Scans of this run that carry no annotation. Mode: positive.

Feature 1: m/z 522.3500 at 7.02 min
peak_mz	Int. (%)
104.1070	42
105.1102	13
167.9797	5
184.0736	100
185.0773	37
186.0781	27
457.4043	5
458.4072	11
461.2048	22
467.3872	4
468.3931	6
485.3993	3
486.4023	10
503.4099	3
504.3380	9
504.4114	6
522.3464	27

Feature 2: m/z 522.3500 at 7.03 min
peak_mz	Int. (%)
184.0466	21
185.0574	9
186.0455	4
457.3999	5
458.4151	4
461.1950	7
467.3864	4
468.3799	4
485.3679	8
486.3868	7
502.3280	4
503.3566	37
504.3217	100

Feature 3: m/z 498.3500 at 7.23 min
peak_mz	Int. (%)
104.0260	2
124.8798	2
184.0454	100
185.0487	44
186.0556	26
478.3415	5
479.3385	57
480.3443	100

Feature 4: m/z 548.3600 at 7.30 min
peak_mz	Int. (%)
104.1070	37
105.1101	11
184.0736	100
185.0773	32
186.0780	21
530.3522	8
548.3614	23

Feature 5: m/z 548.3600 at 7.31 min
peak_mz	Int. (%)
184.0134	38
185.0141	12
185.9935	6
528.3259	4
529.3184	100
530.3013	100

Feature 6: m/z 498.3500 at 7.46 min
peak_mz	Int. (%)
104.1069	41
105.1101	12
184.0735	100
185.0771	36
186.0779	21
479.3333	5
480.3356	8
498.3462	20

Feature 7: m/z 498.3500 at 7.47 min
peak_mz	Int. (%)
104.0727	7
105.0733	2
184.0486	27
185.0272	9
479.3593	100
480.3000	21

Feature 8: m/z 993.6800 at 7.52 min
peak_mz	Int. (%)
478.2867	15
479.2703	18
480.2883	6
496.4206	100
497.2799	99
498.1978	35
510.2918	7
511.2955	8
512.2606	3
599.4016	21
600.3692	32
601.3417	13

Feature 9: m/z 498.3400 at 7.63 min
peak_mz	Int. (%)
104.1069	41
105.1102	13
184.0735	100
185.0771	36
186.0779	23
315.2802	2
479.3309	2
480.3357	7
498.3459	13

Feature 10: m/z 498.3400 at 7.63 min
peak_mz	Int. (%)
104.0513	9
105.0415	4
184.0278	34
185.0339	14
186.0530	6
478.3461	4
479.3386	100
480.3232	76

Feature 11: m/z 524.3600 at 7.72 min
peak_mz	Int. (%)
184.0260	36
185.0318	12
186.0556	5
504.4795	4
505.3327	100
506.3236	77

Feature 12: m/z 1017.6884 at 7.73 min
peak_mz	Int. (%)
104.1070	55
124.9999	3
184.0736	100
258.1106	3
478.3299	10
496.3405	52
504.3454	10
522.3561	51

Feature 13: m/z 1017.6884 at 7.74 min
peak_mz	Int. (%)
478.3214	15
496.3140	88
504.3250	15
510.3197	5
522.3310	100
536.3505	7
599.3676	25
625.4186	26

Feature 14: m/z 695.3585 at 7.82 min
peak_mz	Int. (%)
251.1343	18
357.1858	19
464.3298	25
505.4639	17
510.5314	46
518.3971	12
545.2892	13
549.7960	21
607.3632	17
608.1907	27
609.0710	15
635.4983	71
636.2750	24
637.3179	94
645.4495	18
657.2112	56
658.3251	60
663.4888	33
664.9214	30
677.5109	64
678.6161	26
686.4074	100

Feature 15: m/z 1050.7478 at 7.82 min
peak_mz	Int. (%)
104.1070	58
125.0001	3
184.0737	100
258.1105	3
504.3459	10
511.3895	9
522.3565	49
529.3998	49

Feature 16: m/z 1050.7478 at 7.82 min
peak_mz	Int. (%)
504.2460	17
511.2947	16
522.2461	100
523.3250	3
528.5051	4
529.3187	99
536.2388	6
543.3243	7
625.3332	27
632.4218	28
991.6040	2

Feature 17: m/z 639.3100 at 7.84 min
peak_mz	Int. (%)
337.0237	2
338.0269	3
393.0865	5
394.0900	8
395.0913	6
471.1240	2
526.1838	13
527.1866	30
582.2459	21
583.2492	100
639.3121	16

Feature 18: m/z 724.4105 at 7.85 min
peak_mz	Int. (%)
104.1068	10
116.9178	2
126.1120	2
145.0651	2
184.0734	11
208.7640	2
318.1994	3
323.8027	2
359.9105	2
393.0845	4
404.9938	3
522.3521	6
523.3552	6
524.3666	3
525.1829	15
574.1219	2
581.2429	100
590.7222	2
621.1561	4
637.3066	43
640.2972	3
662.9014	2

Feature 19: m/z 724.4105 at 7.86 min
peak_mz	Int. (%)
522.2682	11
523.2426	9
524.3400	11
621.1080	5
637.1905	100
664.1713	2
665.1628	3
675.0579	6
705.6796	3
706.4839	4
707.4546	5

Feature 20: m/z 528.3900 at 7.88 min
peak_mz	Int. (%)
104.1069	57
184.0735	100
258.1105	3
345.3267	3
469.2912	2
472.1266	4
510.3832	15
528.3943	51

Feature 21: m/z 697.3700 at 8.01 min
peak_mz	Int. (%)
345.2095	3
399.2700	4
475.3292	4
487.9445	4
496.3357	6
497.4759	6
536.8231	4
594.2612	5
612.3461	5
621.5077	4
634.3406	6
636.4238	13
637.2994	100
638.2462	16
639.4316	20
654.4130	5
659.2997	6
661.4028	5
665.5582	5
678.8271	6
679.5484	16
680.4877	12

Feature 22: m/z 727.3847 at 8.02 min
peak_mz	Int. (%)
284.9001	2
313.1197	6
369.1825	32
501.1389	2
525.1535	5
557.2086	20
558.2075	2
613.2698	82
614.2753	11
669.3323	100
670.3388	18
727.3829	5

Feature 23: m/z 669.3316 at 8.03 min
peak_mz	Int. (%)
181.0265	19
189.0317	3
227.0476	3
245.0943	8
283.1102	12
313.1207	30
314.1243	3
339.1729	3
353.1887	3
369.1832	100
370.1869	13
383.1992	3
501.1449	4
557.2082	52
558.2108	10
613.2708	91
614.2741	21
669.3331	43

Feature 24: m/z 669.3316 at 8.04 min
peak_mz	Int. (%)
369.2066	11
557.2164	10
613.2502	100

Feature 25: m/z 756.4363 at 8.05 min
peak_mz	Int. (%)
181.0264	4
245.0944	2
283.1100	4
313.1204	10
339.1727	2
369.1830	56
370.1867	9
557.2075	29
558.2102	7
613.2700	98
614.2734	27
669.3323	100
670.3371	33
671.3435	2

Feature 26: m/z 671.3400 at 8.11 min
peak_mz	Int. (%)
181.0263	25
182.0299	6
189.0314	4
227.0469	3
245.0940	9
246.0974	4
283.1098	11
284.1132	8
313.1202	26
314.1238	26
315.1263	7
369.1828	70
370.1864	96
371.1888	37
384.2020	3
557.2068	15
558.2103	56
559.2126	39
613.2683	11
614.2727	100
615.2762	92
671.3390	51

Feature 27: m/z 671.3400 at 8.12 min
peak_mz	Int. (%)
369.1743	5
370.1539	6
558.1591	7
613.6541	29
614.2986	100
615.0993	22

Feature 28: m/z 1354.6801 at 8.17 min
peak_mz	Int. (%)
503.2213	20
557.5084	47
613.5780	12
669.1834	16
701.3162	33
706.3802	18
826.2231	16
858.3691	31
920.5584	24
1020.4552	18
1074.8290	19
1076.3130	11
1132.4539	25
1137.2058	18
1188.5570	34
1251.3633	55
1269.6765	100
1272.5792	25
1295.8145	17
1296.6427	16
1307.0486	17
1310.3578	21

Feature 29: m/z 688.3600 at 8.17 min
peak_mz	Int. (%)
104.1299	34
157.8340	32
163.9615	35
184.0734	47
278.3453	32
346.9331	42
393.6637	36
402.2136	100
403.2072	39
446.9654	35
558.6660	38
636.0422	39
676.9070	35
680.7861	64

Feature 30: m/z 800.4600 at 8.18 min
peak_mz	Int. (%)
184.1123	5
350.1328	6
408.4722	7
451.0341	8
469.2773	6
487.2682	10
517.9108	7
519.3709	7
520.3158	6
653.3817	6
669.4676	19
670.3872	100
671.3193	35
678.8683	8
681.6927	6
698.4099	21
711.6118	9
715.2695	16
739.3950	10
740.4524	26
741.7042	25
782.4446	10

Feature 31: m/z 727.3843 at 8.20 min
peak_mz	Int. (%)
114.9298	4
151.0173	3
157.9882	3
158.1127	4
192.1876	4
369.1819	38
408.0227	3
410.7787	4
488.2478	3
557.1971	22
613.2673	86
669.3311	100
723.2764	4

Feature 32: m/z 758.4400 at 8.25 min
peak_mz	Int. (%)
90.1184	4
115.0670	4
181.0268	4
184.0737	10
205.8270	3
313.1235	5
315.1261	4
369.1826	21
370.1855	26
371.1891	19
465.8849	4
472.8151	4
513.5037	3
514.8773	3
558.2142	12
559.2120	19
613.2712	4
614.2722	46
615.2760	83
670.3359	31
671.3383	100
680.6575	3

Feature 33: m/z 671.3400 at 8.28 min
peak_mz	Int. (%)
181.0261	27
182.0297	6
189.0310	4
227.0471	4
245.0936	8
246.0975	5
283.1099	12
284.1130	9
313.1199	28
314.1237	28
315.1258	8
369.1826	71
370.1862	100
371.1887	39
502.1464	4
557.2101	13
558.2101	57
559.2123	41
613.2685	10
614.2724	98
615.2760	97
671.3373	52

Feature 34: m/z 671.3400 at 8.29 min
peak_mz	Int. (%)
369.1589	5
370.1624	6
371.1611	2
557.1964	2
558.1890	7
559.1765	4
613.3385	14
614.2759	100
615.1837	66

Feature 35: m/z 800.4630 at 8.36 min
peak_mz	Int. (%)
490.2889	7
519.1490	10
634.2376	8
641.3033	9
655.3464	7
670.2725	8
679.3031	13
684.5427	9
701.3156	10
709.3561	8
710.2620	37
711.4314	12
714.1534	7
715.2691	17
739.4379	18
740.2373	100
741.3160	31
742.3204	14
756.3500	8
778.9885	11
782.5790	16
783.3164	9

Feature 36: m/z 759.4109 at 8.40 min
peak_mz	Int. (%)
189.0314	3
241.0624	9
245.0940	16
301.1586	3
371.1982	4
401.2090	100
701.3585	13

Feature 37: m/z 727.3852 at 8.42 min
peak_mz	Int. (%)
93.8961	7
103.9569	7
131.8713	8
174.9223	7
251.8405	8
369.1826	35
372.7008	6
438.3929	8
499.8005	8
557.2083	23
563.1419	6
613.2670	73
669.3333	100

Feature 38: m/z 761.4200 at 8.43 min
peak_mz	Int. (%)
103.0515	4
126.0976	4
135.9146	4
178.9324	5
184.0739	5
241.0635	10
242.0665	8
245.0945	16
246.0989	12
247.1004	6
260.9224	4
304.9798	5
401.2090	49
402.2126	100
403.2151	74
473.0108	4
492.8505	4
492.8799	4
555.0846	4
703.3668	21

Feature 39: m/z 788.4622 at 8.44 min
peak_mz	Int. (%)
189.0312	5
241.0627	12
245.0939	20
301.1566	3
371.1986	3
401.2088	100
701.3591	10

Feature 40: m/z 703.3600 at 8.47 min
peak_mz	Int. (%)
101.0596	2
189.0314	22
190.0349	7
241.0628	27
242.0663	15
243.0679	4
245.0940	48
246.0973	26
247.0993	7
301.1567	3
302.1599	3
401.2091	66
402.2126	100
403.2150	46

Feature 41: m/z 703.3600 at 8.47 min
peak_mz	Int. (%)
188.9694	3
240.9962	3
245.0216	5
246.0297	2
371.1472	3
372.1456	3
401.2358	79
402.0917	100
403.0432	15
646.1944	8

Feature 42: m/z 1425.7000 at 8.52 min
peak_mz	Int. (%)
723.3102	64
724.3354	100
725.3417	62

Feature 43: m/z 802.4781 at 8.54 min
peak_mz	Int. (%)
701.2235	100
702.3089	2
709.2319	27
710.2483	7
712.2455	2
739.1843	56
740.2349	15
741.2717	12
742.1948	10
743.1663	2
784.8425	2
785.5977	3

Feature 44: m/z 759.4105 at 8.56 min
peak_mz	Int. (%)
189.0312	4
241.0625	10
245.0939	17
301.1546	3
371.1985	4
401.2088	100
701.3585	14

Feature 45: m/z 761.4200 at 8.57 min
peak_mz	Int. (%)
152.8749	5
163.9276	5
168.0468	7
231.8923	7
241.0628	11
242.0684	7
244.1317	5
245.0939	21
246.0968	10
288.8427	5
296.1704	5
401.2090	55
402.2122	100
403.2146	63
418.1360	5
541.2047	6
572.4315	5
584.0674	5
703.3641	22
719.0957	5
744.1994	6

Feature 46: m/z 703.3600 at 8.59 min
peak_mz	Int. (%)
189.0313	21
190.0349	7
241.0626	26
242.0661	14
243.0677	3
245.0939	47
246.0972	26
247.0993	6
301.1566	3
302.1599	2
401.2089	68
402.2124	100
403.2151	39

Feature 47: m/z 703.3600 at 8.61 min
peak_mz	Int. (%)
188.9577	3
241.0221	3
245.0679	4
246.0718	3
372.1830	3
401.2167	75
402.1627	100
403.1267	32
646.2568	6
647.2366	4

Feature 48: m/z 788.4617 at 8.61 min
peak_mz	Int. (%)
189.0311	5
241.0624	12
245.0938	20
301.1566	3
371.1984	4
401.2087	100
701.3584	11

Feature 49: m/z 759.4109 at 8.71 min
peak_mz	Int. (%)
184.0734	2
189.0308	4
241.0625	10
245.0939	19
301.1566	3
345.1460	2
371.1967	3
401.2087	100
645.2883	3
701.3602	14

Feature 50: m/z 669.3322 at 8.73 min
peak_mz	Int. (%)
181.0263	18
189.0314	3
227.0473	3
245.0941	8
283.1098	12
313.1203	31
339.1724	3
353.1880	3
369.1828	100
383.1988	4
501.1445	4
557.2074	55
613.2699	93
669.3322	43

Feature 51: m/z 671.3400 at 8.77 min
peak_mz	Int. (%)
181.0264	22
182.0300	5
189.0314	4
245.0943	8
246.0977	4
283.1099	10
284.1133	8
313.1204	23
314.1240	23
315.1260	6
369.1831	63
370.1867	85
371.1891	27
384.2025	3
502.1478	3
557.2075	14
558.2104	56
559.2130	28
613.2692	12
614.2731	100
615.2766	67
671.3375	36

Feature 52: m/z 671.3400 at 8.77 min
peak_mz	Int. (%)
369.1617	5
370.1584	6
557.1841	2
558.1661	6
559.1539	2
613.5784	22
614.3001	100
615.1501	33

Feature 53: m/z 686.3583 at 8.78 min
peak_mz	Int. (%)
177.0233	7
185.1209	4
293.2093	3
311.6774	3
386.0513	7
397.0946	5
413.0888	3
431.1151	4
459.3035	5
529.6320	5
546.4986	7
569.3791	3
571.2987	6
581.2477	5
583.2881	5
601.4424	3
627.7728	7
635.7232	4
648.1479	12
651.2509	4
668.3352	28
669.4256	100

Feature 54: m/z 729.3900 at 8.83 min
peak_mz	Int. (%)
419.3148	3
497.4693	2
613.4238	5
614.2522	12
633.4622	2
666.5909	2
669.4604	18
670.3043	100
671.3739	19
699.6400	2
711.4583	3

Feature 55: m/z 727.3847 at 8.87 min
peak_mz	Int. (%)
227.2227	4
334.9851	14
438.5350	4
457.1022	5
669.3053	100

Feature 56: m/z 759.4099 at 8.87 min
peak_mz	Int. (%)
101.9714	3
127.0157	10
184.0733	27
195.0567	4
197.0575	7
227.0682	58
241.0625	9
245.0939	14
300.3484	3
352.0055	4
363.1718	13
371.1990	6
401.2086	100
419.2351	8
557.1910	7
559.2038	5
575.3501	45
615.2791	5
616.2745	9
672.3469	7
691.3159	6
701.3566	26

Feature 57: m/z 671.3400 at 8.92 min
peak_mz	Int. (%)
181.0262	28
182.0298	6
189.0311	4
245.0944	7
246.0976	6
283.1100	12
284.1130	10
313.1200	29
314.1238	25
315.1263	10
369.1828	68
370.1864	99
371.1891	43
384.2003	3
502.1463	3
557.2082	14
558.2104	59
559.2124	47
613.2684	11
614.2728	96
615.2762	100
671.3359	54

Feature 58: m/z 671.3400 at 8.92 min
peak_mz	Int. (%)
369.1263	5
370.1194	7
371.0891	3
558.1479	7
559.1456	5
613.2598	13
614.2555	100
615.1681	74

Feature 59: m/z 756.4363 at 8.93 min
peak_mz	Int. (%)
181.0265	5
195.0418	5
245.0937	3
283.1099	6
313.1204	16
369.1827	50
501.1434	2
557.2072	41
613.2696	100
669.3318	66

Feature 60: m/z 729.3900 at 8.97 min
peak_mz	Int. (%)
276.2280	3
428.1792	3
473.2913	4
599.1874	5
613.9875	11
615.3858	6
626.1428	8
631.3928	8
635.1224	3
641.2493	5
644.0259	6
669.3439	26
670.2990	100
671.3896	69
680.5531	4
683.5946	5
684.4050	4
685.3562	4
710.6317	10
711.5732	9
712.4657	7
720.4532	5

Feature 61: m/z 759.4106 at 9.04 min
peak_mz	Int. (%)
184.0736	48
189.0321	4
227.0685	4
241.0624	9
245.0938	14
281.0533	3
301.1566	4
315.1366	3
401.2087	100
566.3027	2
571.8748	2
575.3480	3
701.3586	16

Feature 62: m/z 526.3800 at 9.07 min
peak_mz	Int. (%)
184.0034	34
184.9991	12
185.9920	5
506.2999	3
507.3103	100
508.2890	87

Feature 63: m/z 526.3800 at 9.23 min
peak_mz	Int. (%)
184.0083	28
185.0264	12
186.0286	5
506.3750	4
507.3614	49
508.3381	100

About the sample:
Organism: Homo sapiens
MS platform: LTQ Velos ETD
Material: blood plasma
Method: LC-MS/MS lipidomics, positive mode
Clinical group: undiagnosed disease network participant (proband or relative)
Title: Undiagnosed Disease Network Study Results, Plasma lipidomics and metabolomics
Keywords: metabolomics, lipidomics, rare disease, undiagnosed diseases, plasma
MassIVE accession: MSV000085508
